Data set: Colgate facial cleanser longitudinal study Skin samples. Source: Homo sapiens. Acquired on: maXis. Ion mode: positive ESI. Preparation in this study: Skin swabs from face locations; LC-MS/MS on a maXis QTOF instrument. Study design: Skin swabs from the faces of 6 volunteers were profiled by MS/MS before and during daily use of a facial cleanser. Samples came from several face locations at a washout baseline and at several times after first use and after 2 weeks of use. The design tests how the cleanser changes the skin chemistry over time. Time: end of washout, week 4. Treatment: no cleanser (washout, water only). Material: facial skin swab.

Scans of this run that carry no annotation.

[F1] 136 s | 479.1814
133.0465 26
145.0485 15
167.0726 13
178.0606 14
182.0541 13
185.0804 100
186.0829 16
194.0575 32
195.0561 10
197.0804 30
209.0785 75
210.0697 12
227.0943 77
228.0961 14
235.0827 9
251.1060 21
263.0967 22
281.0926 91
282.1058 16
299.1009 33
311.1277 15
317.1227 21

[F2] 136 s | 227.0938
97.0697 38
123.0449 41
125.0681 53
140.0965 34
145.9416 34
151.0652 46
163.0529 48
167.0588 100
167.0857 66
169.0626 36
169.1385 39
177.0818 32
178.0820 70
178.1003 39
181.0663 42
181.0867 34
182.0649 44
191.1805 52
195.0914 38
209.0807 37
209.2245 51
210.1183 37

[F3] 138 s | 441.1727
103.0478 72
136.0660 95
179.1100 89
225.0698 67
231.0504 62
240.1223 61
241.1543 65
254.0379 79
259.1349 66
265.1271 60
271.1483 84
281.0746 100
283.1337 76
303.0750 69
307.1656 58
311.0995 80
319.1790 73
329.1848 69
347.1504 67
359.0575 79
379.1598 74
403.2055 73

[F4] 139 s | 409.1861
101.0624 92
107.0881 75
147.0849 92
165.0935 100
172.0603 60
195.1134 58
198.0227 95
199.1109 77
201.1203 68
227.0831 54
250.1099 54
253.0718 57
266.1823 58
324.1900 53
326.9709 66
367.1371 52
372.2231 59
377.1183 62
389.2253 50
392.2098 50
407.0903 57
407.1497 53

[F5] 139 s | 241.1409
93.0295 3
132.1012 11
133.1111 10
134.9132 11
163.1152 9
178.0776 10
179.1360 6
181.1171 9
196.0560 12
203.0025 8
205.2033 26
205.2593 3
207.1356 8
223.0512 7
223.2004 6
241.1385 100

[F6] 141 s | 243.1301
86.1010 18
100.0449 25
117.0849 16
132.1005 100
144.0967 6
155.1075 22
162.0678 20
167.1013 15
169.1335 34
179.1066 18
183.0974 12
197.1260 81
201.0776 15
207.1398 19
208.1170 19
225.1147 38
225.1424 12
226.2235 6
229.1135 15
243.1306 85

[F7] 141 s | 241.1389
86.0273 47
95.0546 56
129.0642 40
132.0976 39
136.9284 35
137.0553 57
178.1014 52
181.0809 77
183.1015 58
183.1715 39
197.1385 100
201.1808 30
204.0651 57
205.1246 37
205.1922 40
208.0887 39
209.0911 61
221.0375 31
224.1736 36
225.1579 52

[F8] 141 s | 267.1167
86.1037 12
123.0814 8
157.0640 19
160.1189 15
161.0604 8
171.0155 9
173.0607 16
176.0828 9
182.0755 10
189.0873 10
203.0692 8
207.1078 9
209.1219 8
215.0959 7
222.1099 13
231.0935 8
232.1622 8
248.0527 10
249.1144 100
250.1184 12
250.1753 10
267.1182 44

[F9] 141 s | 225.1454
97.0632 35
113.9642 14
115.0292 5
123.1142 100
141.0804 27
149.1066 34
155.0874 23
167.0728 18
181.0876 27
182.0761 34
189.1098 29
207.1406 69
208.1341 36
209.0736 23
209.1032 33

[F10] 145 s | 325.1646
139.0828 57
167.0683 39
174.0572 31
181.0517 44
191.0712 42
201.1106 29
213.0710 34
215.1302 40
219.1087 27
222.1063 41
243.1036 27
252.0496 38
267.1066 55
270.0916 57
275.1279 39
285.2631 27
291.0987 46
307.1562 36
307.2004 75
314.0252 33
323.1129 25
323.1449 100

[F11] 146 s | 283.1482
109.0952 2
119.0821 2
122.0679 2
129.0897 2
188.1093 2
190.0920 3
193.0829 3
201.1295 2
209.1192 2
211.0927 3
237.0797 2
239.0951 2
243.2263 8
246.2163 2
248.1242 2
259.0175 2
261.0549 2
265.1521 2
266.1419 2
271.2332 4
281.1355 12
283.1499 100

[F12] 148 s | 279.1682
86.0909 53
95.0437 51
99.0437 74
101.0494 42
120.0818 100
159.0882 43
173.0857 54
177.0012 59
187.0654 47
191.1142 47
197.0194 52
201.1241 43
203.1414 57
217.1046 45
221.1146 51
223.0949 48
233.1713 44
234.9926 55
243.1211 57
243.1558 90
263.1243 66
277.1308 54
